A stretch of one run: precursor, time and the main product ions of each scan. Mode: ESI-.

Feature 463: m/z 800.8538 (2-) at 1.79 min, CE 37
Main peaks: 112.9860,248.9609,316.9488. Other peaks: 51.3924,79.4534,101.3428,159.1223,180.9737,772.4781,968.1288.

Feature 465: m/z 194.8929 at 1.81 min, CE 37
Main peaks: 126.9054. Other peaks: 51.2173,52.8013,73.2038,75.9792,92.4043,111.3831,168.9497.

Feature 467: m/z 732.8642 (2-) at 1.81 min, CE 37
Main peaks: 112.9857,248.9613. Other peaks: 51.3515,54.5547,58.1030,75.0336,89.2382,89.2831,90.8064,103.6196,180.9738,226.2818,239.2746,316.9502,384.9362,637.2764,744.6249,771.1218.

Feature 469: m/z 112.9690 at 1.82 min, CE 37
Main peaks: 64.8869,73.0190,84.9909,99.8819.

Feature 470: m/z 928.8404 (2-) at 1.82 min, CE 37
Main peaks: 112.9860,248.9609,316.9495,384.9376. Other peaks: 51.2988,101.0113,116.5595,180.9734,185.0433,208.0873,300.3855,326.5719,452.9241,467.0454,520.9185,722.2045,754.9246,964.2750.

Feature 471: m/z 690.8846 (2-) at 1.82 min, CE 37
Main peaks: 112.9859,248.9612,316.9507. Other peaks: 51.0829,62.9953,63.8276,110.6413,155.6554,180.9740,294.1234,368.1985,378.9009,412.7184,539.3459,700.8526,734.6404,912.0435,1080.6449.

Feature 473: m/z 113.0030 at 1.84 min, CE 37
Main peaks: 54.9356,64.7433,84.9908,89.0543.

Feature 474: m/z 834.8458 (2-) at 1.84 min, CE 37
Main peaks: 70.7312,112.9858,248.9612. Other peaks: 52.5876,66.0745,67.5906,175.2622,180.9742,188.9113,316.9488,384.9353,386.4286,427.1657,588.0912,862.2769,1121.3796,1478.8965,1533.7267.

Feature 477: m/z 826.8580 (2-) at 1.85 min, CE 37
Main peaks: 70.5376,112.9859,180.9734,248.9612. Other peaks: 63.7688,66.9481,134.6894,162.5188,191.4399,316.9487,384.9368,452.9224,571.3956,574.3387,927.3906,1302.1957,1331.6875,1498.3259.

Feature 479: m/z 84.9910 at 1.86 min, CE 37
Main peaks: 80.0837.

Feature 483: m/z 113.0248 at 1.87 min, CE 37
Main peaks: 55.1037,84.9910.

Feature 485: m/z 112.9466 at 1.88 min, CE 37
Main peaks: 59.7184,84.9909,97.3828. Other peaks: 52.6308,68.4643.

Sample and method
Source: Mus musculus
Instrument: Thermo Q Exactive Plus Orbitrap
Time: 60 min after glutamine
Genotype: GLS2 knockout
Treatment: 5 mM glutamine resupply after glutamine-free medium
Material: primary hepatocytes
Run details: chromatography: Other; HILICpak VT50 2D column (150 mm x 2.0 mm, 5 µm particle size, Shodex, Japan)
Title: GLS2KO vs WT mouse hepatocytes
